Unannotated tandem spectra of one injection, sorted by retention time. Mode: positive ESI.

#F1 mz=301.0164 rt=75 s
82.0637/2
108.0688/6
112.0507/6
152.0590/11
158.0731/3
165.1017/3
185.0848/22
186.0899/39
187.0925/5
204.0342/8
205.1327/3
219.0445/7
221.0594/100
221.8064/2
222.0614/6
223.0549/26
258.1415/3
301.0122/16

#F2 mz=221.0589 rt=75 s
80.0506/7
101.0231/7
111.0685/11
128.0367/7
132.0148/11
136.9350/9
174.0652/7
176.0542/10
176.0922/10
183.8984/10
185.0800/7
186.0709/12
186.0909/28
198.9706/10
202.1102/12
206.1057/8
216.9684/7
221.0611/100

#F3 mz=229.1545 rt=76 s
74.9530/9
86.0965/11
116.0676/10
126.0395/7
126.1290/8
129.0850/11
144.1061/10
146.9612/13
158.9751/11
159.9602/9
167.0935/9
184.0961/12
185.1664/13
186.9576/20
205.9729/9
211.1456/9
225.0878/12
229.1572/100

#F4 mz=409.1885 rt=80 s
118.0624/10
129.1062/4
136.0776/4
146.0602/22
159.0906/5
187.1107/6
188.0722/95
189.0774/10
205.0961/100
206.1010/9
261.0518/4
282.1346/6
302.9299/4
368.2185/4
370.8404/4
401.8920/7
405.2295/8
407.1902/6

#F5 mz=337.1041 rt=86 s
101.1080/16
128.0681/10
138.0539/25
151.0937/10
189.0600/10
198.0590/11
222.9687/11
231.0334/19
246.1239/16
248.1630/10
262.9857/14
265.0364/14
288.1786/11
289.0916/12
294.1448/18
312.9723/14
328.1346/15
337.1047/100

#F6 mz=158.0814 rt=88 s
112.0747/10
113.9651/4
116.0715/17
125.0019/7
133.9573/6
135.0523/7
135.9447/6
141.0504/6
141.9645/5
153.9584/5
158.0797/100

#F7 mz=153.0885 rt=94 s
96.0628/9
97.9920/4
116.9818/8
127.0013/8
131.9716/9
135.9497/8
141.0193/7
153.0879/100

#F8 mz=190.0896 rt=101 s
86.0226/3
88.0200/4
100.1094/3
116.0001/5
124.9945/5
131.9704/3
134.0283/3
136.9514/3
139.9793/4
143.0116/3
144.0870/8
163.9192/4
167.0206/4
173.0682/15
190.0913/100

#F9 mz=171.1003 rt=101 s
128.9530/6
128.9866/5
130.0074/15
144.0012/9
146.9960/5
148.0167/7
149.9444/12
150.0138/27
157.0148/5
159.0525/6
165.9521/5
171.1009/100

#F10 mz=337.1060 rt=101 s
85.0651/16
86.0942/10
110.0707/8
126.0610/12
188.0440/8
205.1019/9
211.9457/9
238.9077/11
247.9715/10
261.0331/12
264.1460/11
279.9833/9
296.1063/12
303.8968/9
304.1779/12
307.1004/8
335.1033/9
337.1053/100

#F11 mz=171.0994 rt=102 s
102.9700/11
130.0093/6
131.9287/7
132.0049/7
147.9890/9
149.9407/6
150.0148/20
151.9783/9
171.0999/100

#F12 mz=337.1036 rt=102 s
90.9764/10
99.0559/8
138.0446/11
150.0516/7
162.9631/8
163.0390/8
193.0654/9
225.1703/10
238.0889/12
248.8517/9
254.9375/11
260.9994/10
266.9444/8
283.9318/12
293.8492/8
297.8491/16
316.0848/11
337.1045/100

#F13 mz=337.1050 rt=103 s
117.0386/12
120.0867/15
126.0944/19
143.1213/22
156.0688/15
157.1360/12
162.0543/27
201.0126/13
205.0989/13
262.9959/11
264.9781/12
278.9433/12
279.0434/12
286.1423/12
288.8778/17
296.9804/14
302.6877/15
337.1035/100

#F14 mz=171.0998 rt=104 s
125.9865/4
130.0103/3
131.9987/5
142.9836/5
143.9943/4
147.9872/11
148.0144/4
150.0132/11
158.0320/6
162.0107/12
163.0069/3
164.0396/8
169.0250/9
171.0995/100

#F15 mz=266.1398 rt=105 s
81.0692/8
85.0274/25
87.0319/13
124.0478/9
124.9680/13
144.1046/22
181.9727/10
195.9635/14
205.0475/13
205.9714/10
207.0680/25
217.0702/12
227.0079/14
237.1383/9
238.9884/10
252.9258/11
255.0474/9
266.1415/100

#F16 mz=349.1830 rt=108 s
127.0268/11
128.9838/12
136.0597/10
194.9821/9
237.0119/10
240.1540/9
265.9901/9
285.1531/9
285.2715/12
300.9792/11
324.8665/13
325.8146/11
327.0434/12
327.1370/10
329.1161/13
330.0358/13
347.1937/12
349.1838/100

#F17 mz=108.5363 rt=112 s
77.9957/19
87.0023/63
96.0107/100
100.0089/10

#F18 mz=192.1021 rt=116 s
82.9341/4
100.1062/4
134.0647/4
135.0440/3
144.9842/3
146.0568/3
148.9750/4
149.9676/4
150.0856/5
151.1976/4
164.9720/3
167.9778/4
168.9500/3
174.9958/4
192.1001/100

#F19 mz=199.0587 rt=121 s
114.9746/8
117.9314/6
123.0779/5
132.9607/4
146.9639/6
147.0379/9
148.9645/7
149.0359/12
156.8462/9
157.9963/7
158.9547/9
165.0037/6
171.0403/11
176.9723/21
182.9646/5
183.0184/9
193.0438/5
199.0605/100

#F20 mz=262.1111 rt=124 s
81.0714/8
97.0080/18
105.0155/10
109.0638/8
126.0950/13
130.9985/9
132.0146/10
166.0694/8
167.0504/13
182.8577/8
193.0426/10
197.1253/12
223.2848/9
239.9788/14
243.0833/17
245.0844/16
246.0476/12
262.1075/100

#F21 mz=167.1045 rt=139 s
84.9593/7
87.0462/4
98.9868/4
125.9811/7
127.0805/4
143.9965/9
150.0576/4
156.0335/2
161.9837/3
162.0053/13
167.1057/100

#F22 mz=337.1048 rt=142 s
127.0135/10
128.0733/8
135.0049/6
137.0964/7
142.9155/7
144.0847/8
151.0742/10
163.1162/8
164.9612/8
173.0571/9
199.0997/9
217.0187/10
231.1541/7
255.0163/8
257.0442/7
272.9484/9
280.0234/8
337.1048/100

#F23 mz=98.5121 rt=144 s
77.9997/51
86.0150/34
87.0028/100
90.9506/44
95.0092/36
96.0097/98
96.1116/35

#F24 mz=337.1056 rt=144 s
132.0039/6
136.0648/9
144.0001/10
148.0611/7
149.0067/6
151.0962/8
164.1152/7
171.1161/7
240.0635/6
271.9266/8
276.0348/8
277.0644/7
285.1310/8
309.0297/8
314.0060/9
317.1562/9
324.1149/7
337.1025/100

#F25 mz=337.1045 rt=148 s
121.0923/11
143.0285/13
145.0206/10
154.1746/11
163.1079/14
178.0152/14
195.1125/12
201.9793/13
239.0585/15
266.0061/15
270.0988/11
279.0808/15
301.1270/14
318.0412/10
319.2851/15
332.0363/9
335.1916/11
337.1081/100

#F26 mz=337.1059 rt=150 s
116.0706/8
123.0582/8
143.1173/10
167.1189/10
187.0285/8
199.1069/15
199.9728/9
204.1407/15
244.2291/9
268.9834/15
280.8696/11
309.0407/16
313.2111/12
314.2068/8
319.0594/13
335.1363/10
335.1703/17
337.1056/100

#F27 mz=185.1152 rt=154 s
97.9710/6
103.9363/9
117.9756/8
137.9286/5
143.9622/6
146.0341/12
149.9962/10
151.0674/6
160.9705/23
161.9708/3
162.0010/6
163.1216/6
163.9388/7
164.1177/7
181.0151/10
182.9830/6
185.1143/100

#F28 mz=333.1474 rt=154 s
84.9599/50
116.0145/43
130.9917/38
137.0889/53
142.0305/47
149.0600/64
154.1221/41
166.0766/57
166.1258/47
178.1226/66
228.9901/74
231.1186/40
289.1855/66
290.8820/41
316.1269/41
317.0693/48
326.9120/52
331.2125/100

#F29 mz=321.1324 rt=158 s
114.0532/8
149.0072/9
151.1307/11
169.0927/7
177.1296/12
227.0738/11
229.0975/9
241.0823/8
245.0139/11
253.0409/11
256.0959/14
270.0669/12
275.0759/12
276.9477/9
284.1164/23
301.1175/34
302.1119/9
321.1292/100

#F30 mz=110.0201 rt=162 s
78.0012/25
87.0038/100
87.0847/14
88.0035/19
96.0067/13
99.0161/38
99.8597/7
103.1100/14
108.0179/36

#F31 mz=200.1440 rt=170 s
114.9712/2
125.0206/2
150.9813/2
157.0895/3
158.9349/3
158.9597/5
160.9624/2
164.0037/3
170.0966/12
171.1040/11
175.9906/2
176.9507/2
176.9777/6
188.0878/4
188.9591/2
189.1690/2
194.9500/2
200.1451/100

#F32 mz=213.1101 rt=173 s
119.0875/12
131.9267/16
143.9971/24
149.9363/16
162.0079/28
163.0085/15
169.9575/15
170.9572/14
189.9729/5
195.0237/12
195.1237/10
207.0172/11
207.9976/27
209.1339/14
213.1138/100

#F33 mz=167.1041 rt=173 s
84.9591/57
120.9790/6
125.9877/33
140.9529/6
144.0000/40
157.0170/8
161.9503/9
162.0026/13
164.0585/7
167.1038/100

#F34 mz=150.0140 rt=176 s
110.9749/10
123.0104/8
127.0379/10
128.0183/17
131.0905/7
150.0113/100

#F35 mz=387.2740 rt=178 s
116.0107/3
178.1208/14
196.1313/3
205.0275/4
205.0763/5
205.1319/100
206.1355/17
223.1408/4
250.1168/3
251.1283/3
277.9897/3
285.9799/3
293.0371/3
311.9555/3
315.1583/3
360.9032/3
385.2404/3
387.2735/3

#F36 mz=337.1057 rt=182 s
130.9318/8
158.9265/9
163.0836/8
167.0243/9
172.0718/14
184.9438/9
189.0448/9
200.9863/12
220.0314/12
229.1908/12
248.9595/10
248.9855/9
262.9030/12
273.1703/10
297.9707/9
300.9442/12
331.2196/12
337.1053/100

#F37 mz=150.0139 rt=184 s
109.0549/11
110.0058/12
127.0366/11
128.0222/21
128.9810/14
136.0443/13
140.0367/18
146.9899/8
150.0152/100

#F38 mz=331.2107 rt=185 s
122.0371/9
132.1009/6
149.0643/12
156.0759/6
216.8641/6
250.0798/6
250.7884/8
256.0226/6
274.9190/6
276.1476/5
279.0141/8
281.0253/6
283.9817/6
286.0871/5
289.0705/7
321.1161/7
329.1938/12
331.2078/100

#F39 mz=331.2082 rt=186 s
131.0720/12
149.0595/52
150.0646/12
159.1203/13
172.9464/15
192.9903/23
229.9771/12
254.8940/9
257.0177/18
264.9609/10
267.8939/16
274.1445/20
296.0627/15
312.0429/12
315.1314/14
329.1324/19
329.1998/26
331.2088/100

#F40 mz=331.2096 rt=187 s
137.0663/8
143.0078/6
149.0565/17
196.9233/6
204.0565/6
212.0025/5
214.9652/5
220.9919/8
257.0070/7
258.9767/6
273.0103/6
287.0289/6
299.0608/6
309.8487/10
319.1264/5
324.0369/6
329.1913/22
331.2099/100

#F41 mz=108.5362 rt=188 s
86.0991/85
87.0033/100
95.0095/58
105.0123/83
105.0624/27

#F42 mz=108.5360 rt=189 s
87.0038/16
96.0082/11
97.5136/8
98.5120/100
99.0005/4
100.3689/5

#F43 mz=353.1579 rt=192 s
127.0415/6
136.0614/5
137.0586/7
179.0143/6
181.1206/6
201.9203/8
243.0567/6
243.0930/5
253.0235/9
273.0125/7
283.1310/7
285.0447/7
291.1646/6
301.9896/11
311.0860/6
328.9261/5
334.0765/8
353.1537/100

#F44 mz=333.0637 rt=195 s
149.0606/2
177.0341/2
179.0897/2
185.0251/2
191.0074/2
229.0090/2
233.1022/3
235.1320/3
239.0097/2
256.9473/3
271.1087/2
295.9929/2
296.0943/2
297.9969/2
300.0296/2
313.1041/2
331.2094/2
333.0655/100

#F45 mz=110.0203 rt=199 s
87.0039/47
96.0108/100
96.0618/24
99.0119/32
106.0140/14
110.0209/15

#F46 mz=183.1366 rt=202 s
113.9629/15
117.0829/3
131.9700/6
136.9212/3
141.9620/4
156.1244/5
156.1407/5
158.9744/3
159.9480/4
159.9706/19
161.0990/3
161.9700/7
166.0199/4
168.9894/3
170.9479/2
179.1056/4
180.0222/4
183.1371/100

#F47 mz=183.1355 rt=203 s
86.9749/4
97.9706/4
113.9650/5
115.9995/3
127.0526/6
129.0283/5
130.9741/6
131.9739/12
137.0801/4
141.9585/20
143.9290/4
155.0655/5
159.9677/47
160.8993/3
160.9699/6
162.0108/4
164.9755/3
183.1366/100

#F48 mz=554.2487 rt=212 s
183.1122/2
185.1690/2
235.9937/2
453.9412/2
462.2578/2
494.2173/2
500.2129/9
506.2346/3
518.2245/16
519.2227/6
521.2095/3
522.2271/3
524.2397/2
526.5098/3
536.2358/28
537.2404/8
538.2460/2
554.2482/100

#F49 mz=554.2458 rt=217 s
200.0628/4
217.1429/3
261.1522/3
300.2774/9
340.0975/5
392.2173/4
447.4754/3
463.0867/3
500.2169/10
501.2311/4
506.1996/3
517.2095/3
518.2257/15
528.9846/3
536.2329/37
537.2385/11
552.4529/4
554.2446/100

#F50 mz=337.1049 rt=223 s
169.1006/6
297.2589/10
300.3582/4
308.8937/5
315.7213/4
327.1288/11
335.2005/6
337.1066/100

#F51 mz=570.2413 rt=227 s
144.0711/7
255.0112/7
301.9140/7
373.2431/7
376.2436/7
452.0482/7
459.6603/6
488.0653/7
490.3023/7
501.1736/6
517.2198/7
525.9899/7
526.4999/12
528.0417/7
533.0108/8
552.2252/15
568.6541/7
570.2411/100

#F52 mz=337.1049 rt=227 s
109.0974/8
127.0568/8
179.0314/7
183.0459/10
184.9561/9
209.1149/9
213.1277/9
218.0802/11
221.0371/9
229.7865/10
271.0240/10
275.9558/7
285.0404/8
285.9798/12
292.1125/9
302.1093/8
335.2430/11
337.1065/100

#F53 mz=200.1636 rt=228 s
140.0697/12
141.9548/6
146.9628/6
149.0150/8
153.9815/5
158.0030/12
165.0110/9
175.9982/3
176.9745/17
183.0180/10
193.9734/8
195.0258/10
200.1636/100

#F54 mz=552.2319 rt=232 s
129.1033/9
147.0747/9
226.1525/10
307.1990/12
329.0807/10
409.2263/15
428.2593/12
433.9195/8
454.0701/9
462.2531/9
481.8138/10
485.9200/8
516.2036/11
524.2268/14
526.9833/16
530.0017/9
536.9774/10
552.2302/100

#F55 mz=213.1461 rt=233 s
122.1038/11
125.9830/18
129.9318/9
130.1192/18
143.9979/17
149.9426/8
150.8990/10
162.0092/29
167.1398/11
178.0168/14
190.9205/10
195.1250/10
207.9452/11
210.9760/11
211.0165/6
213.1476/100

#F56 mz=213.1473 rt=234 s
83.0887/11
84.9569/6
118.8883/10
128.8609/10
129.1458/5
142.9792/8
143.9962/34
149.9458/16
168.0511/10
170.9632/11
172.9774/12
189.0127/9
189.9992/10
192.9798/8
193.0076/12
213.1484/100

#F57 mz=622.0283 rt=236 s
204.9745/4
205.9889/3
290.9282/4
295.0437/3
331.9734/5
345.1430/3
351.9590/3
396.3181/4
413.9705/5
455.9920/4
456.5493/3
475.9820/3
491.5565/3
540.0150/4
558.0240/5
570.5256/3
601.9545/3
622.0307/100

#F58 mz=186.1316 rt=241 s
75.0250/12
93.0386/12
114.9723/8
125.9803/8
127.0915/10
128.9435/8
145.1041/22
161.0337/10
162.0034/12
162.9968/11
163.1148/100
164.0071/10
164.1194/48
179.9761/10
181.0126/8
181.0537/7
181.1244/54
186.1324/69

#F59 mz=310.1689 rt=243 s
95.0878/5
99.9890/5
104.1040/5
117.0907/7
138.0002/13
138.0223/100
140.0218/6
146.0244/6
198.0412/79
199.0352/5
220.0230/6
235.9977/6
241.1088/7
248.1904/6
272.9987/5
276.9591/7
284.9219/6
310.1708/75

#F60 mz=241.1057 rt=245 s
126.0191/9
194.0049/11
194.9099/5
195.8044/9
195.9384/14
195.9969/5
200.9926/10
213.0156/11
221.0711/10
229.0210/6
239.0480/10
241.1029/100

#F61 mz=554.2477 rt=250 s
298.8713/1
422.1683/1
484.2534/1
490.1963/1
500.2137/7
501.2154/2
502.2092/1
518.2255/8
519.2318/2
522.2520/1
536.0806/1
536.2327/12
537.2386/4
538.2550/2
539.2570/1
539.2993/1
552.3143/1
554.2460/100

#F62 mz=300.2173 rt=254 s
128.0701/82
139.1143/4
142.0848/60
163.9763/7
173.9322/8
175.0462/6
181.9767/5
188.0901/31
189.0528/5
189.0942/6
198.1149/5
211.1473/7
254.2132/16
255.2199/5
272.0073/5
277.0176/8
281.1356/6
300.2143/100

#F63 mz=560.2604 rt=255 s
224.9769/4
304.1528/5
397.9589/4
433.2532/5
449.4113/5
461.2355/5
510.0005/4
524.2402/15
525.2455/5
537.1502/5
540.2312/8
544.2480/5
545.3759/5
554.2444/7
555.2414/7
557.2637/9
558.2378/15
560.2637/100

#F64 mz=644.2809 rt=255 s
288.0402/3
333.1465/2
391.2826/3
500.2142/6
501.2209/2
518.2363/3
518.5779/2
519.2346/4
536.2296/7
554.2468/100
555.0992/3
555.2529/26
556.2468/7
560.2667/4
572.2593/12
573.2538/2
588.1241/3
597.0512/2

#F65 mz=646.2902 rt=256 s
91.0553/5
145.0961/5
175.0160/5
179.0482/5
315.9809/5
460.1009/5
469.3273/5
530.9041/6
548.4290/5
554.1807/8
554.2481/100
555.2542/28
556.2387/11
557.2368/6
562.3109/6
572.2667/10
573.2457/5
583.2319/9

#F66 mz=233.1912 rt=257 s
131.9732/8
140.9565/4
162.9840/9
175.0946/6
182.0015/10
204.1414/4
204.2150/3
208.9772/3
217.1616/15
225.1322/8
226.9623/5
233.1897/100

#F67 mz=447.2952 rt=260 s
229.0085/6
253.0323/8
257.8489/6
262.0763/8
273.1140/8
285.9974/6
303.1013/10
311.3747/7
318.9102/7
341.2321/6
368.1099/7
375.0604/11
382.9470/9
385.0864/8
396.0745/9
399.0320/11
407.4217/8
447.2942/100

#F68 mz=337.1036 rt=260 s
112.0469/11
153.0900/11
174.0867/8
213.9611/13
229.9806/6
230.2060/7
235.0262/7
258.9428/8
284.1194/10
288.0020/6
290.0483/12
291.9149/9
295.0202/10
312.8550/8
313.0367/8
318.6688/7
331.0926/7
337.1067/100

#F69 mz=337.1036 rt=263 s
115.0514/8
121.1022/7
133.1030/9
139.0740/7
176.1513/11
199.9799/8
212.0964/10
229.1952/8
232.1157/8
242.1082/9
249.9631/9
283.1119/9
284.9388/9
293.8660/11
293.8982/9
303.2201/9
308.9511/9
337.1056/100

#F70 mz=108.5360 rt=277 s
96.0084/9
98.5118/100
99.0024/9
105.0076/15
105.4174/10
105.5840/11
105.6812/7
105.7794/5

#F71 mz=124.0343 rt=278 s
80.0477/75
84.9587/34
102.9652/34
124.0371/100

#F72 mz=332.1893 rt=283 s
144.0977/5
149.0597/11
154.1222/8
172.1322/5
184.0930/7
195.9812/5
211.0678/7
214.9967/6
228.9903/6
230.1219/11
245.9597/6
254.0389/5
258.1175/5
268.0845/6
286.1847/5
296.0336/9
315.1658/11
332.1884/100

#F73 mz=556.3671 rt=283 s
143.0930/9
173.1311/15
182.0461/9
206.0800/8
229.9672/10
253.1919/15
281.2315/15
361.0276/10
381.3152/18
382.3200/22
462.0126/9
475.4569/9
502.3349/12
519.1948/9
538.3696/10
544.7636/9
553.3394/8
556.3690/100

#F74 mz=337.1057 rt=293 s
95.0844/8
117.0704/10
185.9665/12
196.9148/11
198.0779/6
198.9848/11
213.0820/9
239.0472/7
265.9095/6
267.0071/11
268.0774/11
269.1643/11
271.0361/9
278.9889/6
293.1948/7
318.0902/7
328.8720/7
337.1039/100

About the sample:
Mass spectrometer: maXis
Run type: pooled QC
Title: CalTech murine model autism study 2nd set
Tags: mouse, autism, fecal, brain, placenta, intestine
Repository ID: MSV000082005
